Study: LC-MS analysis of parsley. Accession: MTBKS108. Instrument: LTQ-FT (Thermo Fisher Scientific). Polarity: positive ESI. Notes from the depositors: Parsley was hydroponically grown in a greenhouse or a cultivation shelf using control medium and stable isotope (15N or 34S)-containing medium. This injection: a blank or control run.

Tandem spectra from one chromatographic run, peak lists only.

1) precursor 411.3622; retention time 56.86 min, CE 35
143.141=9
157.144=6
173.130=7
175.071=12
188.924=11
213.018=6
215.235=16
253.247=15
257.215=6
261.090=11
275.247=6
365.204=10
393.388=100
394.198=8

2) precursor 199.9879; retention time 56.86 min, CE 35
158.917=100
182.184=5

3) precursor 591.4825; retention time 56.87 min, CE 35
217.019=5
309.313=100
329.288=5
341.197=14
427.868=5
478.852=7
514.978=4
528.147=5
563.553=8
573.298=23
574.357=8

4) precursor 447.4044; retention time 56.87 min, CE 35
190.845=9
255.085=11
306.357=7
313.319=26
371.333=12
372.715=14
387.363=8
389.448=9
400.941=8
405.243=19
428.283=12
429.264=100
430.394=10
438.331=11

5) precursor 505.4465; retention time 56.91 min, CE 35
197.007=19
255.074=66
266.092=12
313.128=100
406.232=13
477.424=18
486.732=18
487.433=43
488.153=73
489.778=21

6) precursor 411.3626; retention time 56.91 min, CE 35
157.064=68
162.911=100
172.960=58
183.203=54
185.175=49
199.216=48
239.161=50
249.239=40
271.013=54
353.416=52
365.223=68
383.332=46
392.427=38
397.176=38

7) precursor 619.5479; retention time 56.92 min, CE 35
232.994=29
385.248=33
397.374=58
407.225=20
426.445=29
503.501=29
543.647=28
562.767=24
575.256=29
585.691=50
601.310=100

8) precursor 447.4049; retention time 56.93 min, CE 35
174.816=8
296.365=12
313.259=36
371.025=12
374.133=19
401.336=7
405.903=18
419.073=9
424.449=10
429.103=100
430.478=13

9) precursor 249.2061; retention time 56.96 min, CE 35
114.931=30
117.017=19
173.045=100
174.957=9
193.128=6
203.102=7
231.099=15

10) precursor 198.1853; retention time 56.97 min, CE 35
68.949=36
80.945=56
82.909=95
92.989=54
94.965=45
96.918=100
99.938=35
106.957=63
110.987=34
114.036=34
121.022=54
124.923=21
128.109=22
180.212=28

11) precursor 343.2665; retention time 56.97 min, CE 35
302.099=7
314.377=46
325.397=100

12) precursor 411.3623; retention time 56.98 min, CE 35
158.959=6
173.090=5
174.878=4
185.096=5
211.176=13
342.201=4
352.928=14
365.366=6
370.430=32
376.310=4
383.278=17
393.445=100
397.046=15
403.365=6
